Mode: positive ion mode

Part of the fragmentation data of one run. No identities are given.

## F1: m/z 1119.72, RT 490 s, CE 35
[1009.71, 25]
[1086.43, 100]

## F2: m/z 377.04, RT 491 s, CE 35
[308.00, 30]
[308.99, 100]

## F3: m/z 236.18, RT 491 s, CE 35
[86.13, 100]
[87.11, 62]

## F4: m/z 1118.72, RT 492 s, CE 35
[667.42, 100]

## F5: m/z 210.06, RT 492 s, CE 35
[175.05, 6]
[192.93, 100]

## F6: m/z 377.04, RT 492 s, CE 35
[308.00, 32]
[309.01, 100]

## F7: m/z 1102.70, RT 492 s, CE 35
[339.38, 7]
[391.23, 3]
[485.30, 20]
[486.21, 16]
[504.27, 5]
[536.39, 4]
[607.25, 11]
[608.34, 5]
[632.21, 3]
[647.30, 24]
[648.37, 18]
[665.27, 100]
[666.29, 43]
[834.62, 3]
[891.36, 7]
[892.37, 11]
[893.38, 5]
[971.42, 4]
[988.53, 3]
[989.37, 3]
[1043.43, 14]
[1044.42, 13]
[1083.61, 21]
[1084.65, 21]

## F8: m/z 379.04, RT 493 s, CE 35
[310.07, 41]
[310.96, 100]

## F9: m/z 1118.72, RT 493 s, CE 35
[473.56, 100]
[646.96, 86]

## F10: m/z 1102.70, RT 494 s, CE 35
[339.18, 6]
[485.31, 15]
[486.25, 24]
[487.31, 4]
[504.21, 4]
[505.31, 7]
[514.60, 3]
[607.25, 11]
[608.29, 4]
[633.02, 4]
[647.29, 32]
[648.36, 24]
[665.30, 91]
[666.30, 100]
[746.34, 4]
[834.52, 3]
[860.52, 3]
[875.26, 4]
[891.41, 5]
[892.39, 9]
[893.45, 7]
[970.28, 3]
[971.64, 9]
[988.51, 3]
[989.52, 3]
[1043.55, 7]
[1044.49, 20]
[1083.78, 14]
[1084.65, 39]

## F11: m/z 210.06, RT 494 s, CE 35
[174.95, 6]
[192.91, 100]

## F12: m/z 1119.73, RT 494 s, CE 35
[1100.81, 100]
[1101.56, 76]

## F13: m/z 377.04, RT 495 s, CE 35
[307.96, 29]
[308.98, 100]

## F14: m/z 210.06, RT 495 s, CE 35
[175.08, 6]
[192.95, 100]

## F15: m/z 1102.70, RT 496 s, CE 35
[339.20, 8]
[391.24, 3]
[485.36, 20]
[486.27, 19]
[487.32, 4]
[504.19, 4]
[514.23, 4]
[536.31, 3]
[607.38, 10]
[608.40, 6]
[632.31, 3]
[647.26, 30]
[648.27, 16]
[665.23, 100]
[666.27, 47]
[745.23, 3]
[833.72, 3]
[874.94, 5]
[891.45, 7]
[892.44, 10]
[893.47, 6]
[971.52, 5]
[1043.38, 12]
[1044.39, 16]
[1083.61, 24]
[1084.60, 26]

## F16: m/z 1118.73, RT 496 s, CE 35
[681.48, 100]
[948.50, 39]

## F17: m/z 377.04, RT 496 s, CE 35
[308.02, 32]
[308.98, 100]

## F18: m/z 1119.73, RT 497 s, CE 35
[1069.18, 100]

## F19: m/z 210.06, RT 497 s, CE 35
[175.08, 5]
[192.94, 100]

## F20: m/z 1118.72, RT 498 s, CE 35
[1100.79, 100]

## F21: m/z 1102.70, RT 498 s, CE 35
[339.24, 5]
[340.19, 3]
[391.18, 5]
[485.34, 20]
[486.29, 27]
[487.42, 6]
[504.33, 4]
[505.31, 3]
[514.31, 4]
[536.38, 5]
[598.48, 5]
[607.29, 7]
[608.43, 7]
[633.29, 4]
[647.26, 24]
[648.20, 36]
[665.18, 89]
[666.34, 100]
[713.52, 3]
[746.32, 3]
[835.34, 5]
[860.42, 3]
[891.35, 3]
[892.46, 10]
[893.48, 6]
[971.00, 6]
[971.66, 6]
[988.66, 4]
[989.47, 6]
[1043.23, 6]
[1044.55, 36]
[1083.65, 9]
[1084.62, 43]

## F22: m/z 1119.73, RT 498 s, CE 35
[431.10, 68]
[1078.72, 100]

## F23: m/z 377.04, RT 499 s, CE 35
[308.00, 32]
[308.96, 100]

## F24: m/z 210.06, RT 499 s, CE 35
[174.96, 6]
[192.98, 100]

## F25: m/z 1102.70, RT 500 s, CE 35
[339.14, 8]
[391.29, 3]
[392.19, 3]
[485.29, 22]
[486.33, 22]
[487.27, 4]
[504.32, 3]
[536.22, 3]
[607.26, 7]
[608.24, 6]
[647.27, 21]
[648.28, 29]
[665.25, 74]
[666.26, 100]
[891.33, 3]
[892.35, 12]
[893.22, 8]
[971.44, 8]
[989.56, 4]
[1043.63, 10]
[1044.50, 23]
[1074.55, 4]
[1083.50, 9]
[1084.60, 43]

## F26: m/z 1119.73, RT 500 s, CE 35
[877.16, 40]
[878.52, 80]
[1062.40, 100]

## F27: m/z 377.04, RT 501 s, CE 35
[308.01, 29]
[309.03, 100]

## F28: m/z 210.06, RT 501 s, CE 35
[175.11, 5]
[192.92, 100]

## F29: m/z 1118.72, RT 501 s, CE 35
[1091.36, 100]

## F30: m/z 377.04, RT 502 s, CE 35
[308.00, 29]
[308.99, 100]

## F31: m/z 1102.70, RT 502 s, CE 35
[339.20, 10]
[357.08, 4]
[485.31, 18]
[486.34, 17]
[487.33, 6]
[504.26, 8]
[505.31, 3]
[514.21, 5]
[607.31, 9]
[608.37, 7]
[633.28, 4]
[647.23, 26]
[648.38, 15]
[665.24, 100]
[666.27, 85]
[746.33, 7]
[874.53, 3]
[891.68, 6]
[892.51, 10]
[893.37, 10]
[970.75, 4]
[971.47, 6]
[989.43, 6]
[1043.42, 9]
[1044.41, 21]
[1074.43, 4]
[1083.50, 13]
[1084.64, 34]

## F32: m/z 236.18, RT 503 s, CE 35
[86.16, 100]
[87.15, 61]

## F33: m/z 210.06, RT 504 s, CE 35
[174.93, 6]
[192.91, 100]

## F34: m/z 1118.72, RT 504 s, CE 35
[680.61, 65]
[1060.94, 18]
[1075.73, 100]

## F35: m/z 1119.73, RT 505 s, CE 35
[937.64, 12]
[1091.75, 100]
[1102.41, 24]

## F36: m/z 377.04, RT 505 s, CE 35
[308.01, 33]
[308.99, 100]

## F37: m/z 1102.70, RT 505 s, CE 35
[339.18, 6]
[391.14, 3]
[485.30, 25]
[486.34, 13]
[487.39, 3]
[504.14, 5]
[536.06, 3]
[607.32, 9]
[608.39, 7]
[647.28, 29]
[648.42, 25]
[665.23, 100]
[666.25, 84]
[745.56, 5]
[891.29, 5]
[892.34, 16]
[893.37, 9]
[970.62, 3]
[971.53, 5]
[988.39, 4]
[989.47, 5]
[1043.47, 11]
[1044.43, 25]
[1074.67, 6]
[1083.58, 16]
[1084.59, 42]

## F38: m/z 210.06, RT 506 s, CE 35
[175.02, 6]
[192.96, 100]

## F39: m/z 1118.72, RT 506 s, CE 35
[648.39, 100]
[857.37, 49]

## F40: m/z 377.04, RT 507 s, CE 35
[308.00, 30]
[309.06, 100]
